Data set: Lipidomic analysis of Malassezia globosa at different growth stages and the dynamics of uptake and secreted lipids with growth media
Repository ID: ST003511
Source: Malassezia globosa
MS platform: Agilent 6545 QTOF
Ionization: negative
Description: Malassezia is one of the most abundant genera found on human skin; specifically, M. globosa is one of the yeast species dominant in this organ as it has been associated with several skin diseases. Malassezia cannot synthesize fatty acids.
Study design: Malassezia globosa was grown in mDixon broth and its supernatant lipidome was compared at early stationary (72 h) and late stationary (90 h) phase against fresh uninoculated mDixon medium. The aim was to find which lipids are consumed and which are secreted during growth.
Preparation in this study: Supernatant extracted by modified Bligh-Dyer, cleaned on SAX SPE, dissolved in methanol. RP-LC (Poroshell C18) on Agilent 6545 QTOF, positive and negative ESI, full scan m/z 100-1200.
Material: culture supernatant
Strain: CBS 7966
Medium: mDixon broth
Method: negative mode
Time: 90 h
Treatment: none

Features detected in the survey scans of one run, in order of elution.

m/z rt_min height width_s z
173.011 7.18 9.7e2 2 -
169.833 7.20 9.8e2 8 -
809.560 7.21 1.1e3 3 1
488.313 7.22 1.6e3 16 1
182.988 7.24 2.0e3 5 -
514.325 7.24 1.3e3 11 -
128.998 7.24 9.8e2 6 -
561.403 7.24 9.7e2 3 -
146.012 7.25 1.5e3 3 -
517.376 7.25 1.1e3 3 -
129.021 7.26 1.6e3 3 -
219.028 7.26 1.7e3 2 -
531.318 7.26 1.0e3 4 -
161.004 7.27 1.0e3 6 -
115.920 7.28 2.1e3 2 -
486.313 7.28 2.0e3 23 -
156.013 7.28 1.2e3 4 -
247.026 7.28 1.2e3 4 -
107.025 7.29 1.3e3 4 -
443.247 7.29 1.7e3 6 -
132.923 7.29 1.3e3 2 -
105.017 7.30 1.8e3 2 -
225.008 7.30 1.0e3 5 -
301.218 7.30 9.2e2 4 -
416.326 7.31 1.0e3 5 -
299.027 7.31 1.2e3 5 -
481.334 7.32 1.2e3 4 1
418.327 7.32 1.0e3 4 -
236.106 7.32 9.3e2 3 -
265.149 7.33 2.5e3 3 -
459.258 7.33 2.1e3 4 -
281.249 7.33 2.1e3 6 -
297.154 7.33 1.8e3 3 -
301.239 7.33 1.6e3 3 -
395.264 7.33 1.5e3 3 1
457.300 7.33 1.4e3 5 -
389.254 7.33 1.1e3 3 -
321.212 7.33 1.0e3 2 -
451.326 7.33 2.6e3 3 1
337.206 7.33 2.6e3 3 1
386.242 7.33 2.1e3 2 -
323.221 7.33 2.0e3 3 -
421.228 7.33 2.0e3 3 -
625.487 7.33 1.7e3 2 1
309.175 7.33 1.7e3 3 -
583.477 7.33 1.5e3 2 1
413.257 7.33 1.4e3 3 -
596.477 7.33 1.3e3 2 -
624.489 7.33 1.1e3 2 -
422.230 7.33 1.0e3 3 -
442.250 7.33 1.0e3 7 -
457.264 7.33 1.0e3 6 -
463.326 7.33 9.7e2 4 -
275.169 7.33 9.4e2 3 -
451.293 7.34 2.0e3 4 1
597.474 7.34 1.7e3 2 -
381.234 7.34 1.5e3 3 -
165.042 7.34 1.4e3 4 -
473.310 7.34 1.2e3 4 1
256.267 7.34 1.2e3 4 -
373.242 7.34 1.2e3 3 -
429.267 7.34 9.7e2 4 -
458.261 7.34 2.1e3 5 -
489.279 7.34 1.5e3 5 -
313.218 7.34 1.3e3 5 -
355.159 7.34 1.3e3 3 -
223.029 7.35 2.1e3 5 -
313.079 7.35 1.6e3 6 -
410.329 7.35 1.2e3 3 -
355.286 7.35 1.4e3 2 -
415.324 7.35 1.1e3 4 -
335.013 7.35 9.7e2 2 -
165.041 7.36 1.3e3 6 -
220.028 7.38 1.0e3 8 -
186.007 7.39 1.3e3 4 -
130.000 7.40 2.5e3 9 -
486.313 7.40 2.2e3 9 -
488.314 7.41 1.8e3 8 1
129.021 7.41 1.3e3 4 -
168.836 7.41 1.4e3 10 -
112.007 7.41 1.1e3 10 -
149.005 7.41 1.1e3 3 -
514.325 7.42 1.7e3 9 -
125.900 7.43 1.5e3 3 -
246.027 7.43 1.4e3 2 -
284.268 7.43 9.4e2 15 -
136.862 7.43 1.4e3 4 -
113.003 7.43 1.3e3 9 -
174.007 7.44 2.1e3 8 -
174.024 7.44 1.2e3 3 -
982.990 7.45 2.2e3 8 -
417.324 7.45 1.0e3 3 -
232.013 7.46 1.6e3 7 -
186.007 7.46 1.4e3 3 -
148.007 7.46 9.4e2 8 -
515.323 7.46 2.0e3 9 1
123.902 7.46 1.6e3 10 -
248.025 7.46 1.4e3 8 -
247.026 7.46 1.0e3 6 -
132.868 7.47 2.5e3 10 -
249.021 7.47 1.8e3 4 -
700.517 7.47 1.2e3 3 -
235.023 7.47 9.8e2 9 -
187.004 7.48 2.0e3 7 -
233.009 7.48 1.7e3 8 -
221.024 7.48 1.0e3 5 -
201.022 7.48 1.5e3 7 -
175.021 7.48 1.5e3 8 -
147.009 7.49 2.0e3 7 -
109.041 7.51 1.6e3 7 -
116.025 7.51 1.0e3 4 -
149.009 7.51 1.2e3 6 -
456.265 7.51 1.1e3 7 -
104.021 7.52 1.1e3 8 -
635.151 7.52 9.6e2 5 -
299.027 7.53 1.4e3 5 -
489.280 7.53 1.3e3 4 1
327.292 7.53 1.7e3 3 -
451.294 7.53 1.4e3 5 -
457.261 7.53 1.1e3 7 -
425.259 7.53 9.5e2 3 -
473.310 7.53 9.3e2 4 -
133.011 7.54 2.5e3 13 -
469.262 7.54 1.6e3 5 -
443.301 7.54 1.3e3 3 -
410.329 7.54 1.2e3 5 -
439.273 7.54 2.2e3 2 -
327.255 7.54 2.0e3 4 -
677.518 7.54 2.0e3 2 1
484.277 7.54 1.9e3 6 -
485.275 7.54 1.8e3 6 1
337.207 7.54 1.6e3 3 -
297.154 7.54 1.6e3 3 -
279.233 7.54 1.6e3 1 -
676.521 7.54 1.1e3 2 -
369.264 7.54 1.1e3 2 -
483.281 7.54 9.7e2 6 -
409.280 7.55 2.6e3 3 1
415.269 7.55 2.4e3 3 -
265.149 7.55 2.1e3 4 -
421.228 7.55 2.0e3 3 -
635.508 7.55 1.4e3 2 1
297.048 7.55 1.2e3 5 -
313.218 7.55 1.2e3 4 -
381.175 7.55 1.1e3 2 -
725.642 7.55 1.0e3 4 1
459.296 7.55 1.0e3 3 -
309.174 7.55 1.0e3 3 -
693.512 7.55 9.9e2 2 -
399.256 7.55 9.6e2 3 -
349.238 7.55 2.1e3 3 -
139.007 7.55 1.8e3 5 -
412.257 7.55 1.6e3 3 -
649.507 7.55 1.3e3 2 1
465.342 7.55 1.3e3 2 -
381.233 7.55 1.2e3 3 -
416.325 7.55 1.2e3 5 -
481.335 7.55 1.1e3 3 -
693.552 7.55 9.7e2 3 -
438.314 7.56 1.6e3 3 -
395.263 7.56 1.3e3 4 -
750.535 7.56 1.3e3 3 1
418.325 7.56 1.4e3 2 -
473.284 7.56 1.2e3 2 -
669.580 7.56 1.0e3 3 1
468.264 7.59 1.1e3 7 -
234.027 7.60 1.2e3 3 -
284.269 7.61 1.1e3 5 -
174.828 7.64 1.2e3 2 -
168.835 7.64 1.7e3 5 -
182.988 7.65 1.9e3 4 -
233.031 7.65 1.0e3 4 -
207.011 7.65 1.2e3 4 -
218.928 7.66 1.1e3 8 -
245.029 7.67 1.3e3 3 -
112.007 7.69 9.7e2 4 -
218.032 7.70 1.2e3 4 -
441.269 7.71 1.0e3 3 -
247.027 7.72 1.6e3 3 -
219.051 7.72 9.9e2 4 -
396.350 7.74 9.8e2 4 -
269.249 7.75 1.4e3 5 -
125.900 7.81 1.5e3 10 -
559.237 7.82 2.0e3 2 -
747.619 7.82 1.5e3 18 -
457.300 7.82 1.4e3 6 1
499.309 7.82 1.3e3 3 -
561.234 7.82 9.4e2 3 -
230.015 7.84 1.3e3 2 -
128.999 7.84 9.6e2 16 -
190.019 7.85 1.6e3 2 -
762.602 7.85 1.0e3 15 -
530.321 7.85 9.6e2 7 -
174.024 7.86 1.8e3 3 -
335.013 7.87 9.2e2 4 -
146.012 7.88 1.8e3 8 -
160.008 7.88 1.0e3 4 -
149.004 7.90 1.2e3 3 -
107.025 7.90 1.3e3 3 -
725.643 7.93 1.4e3 17 -
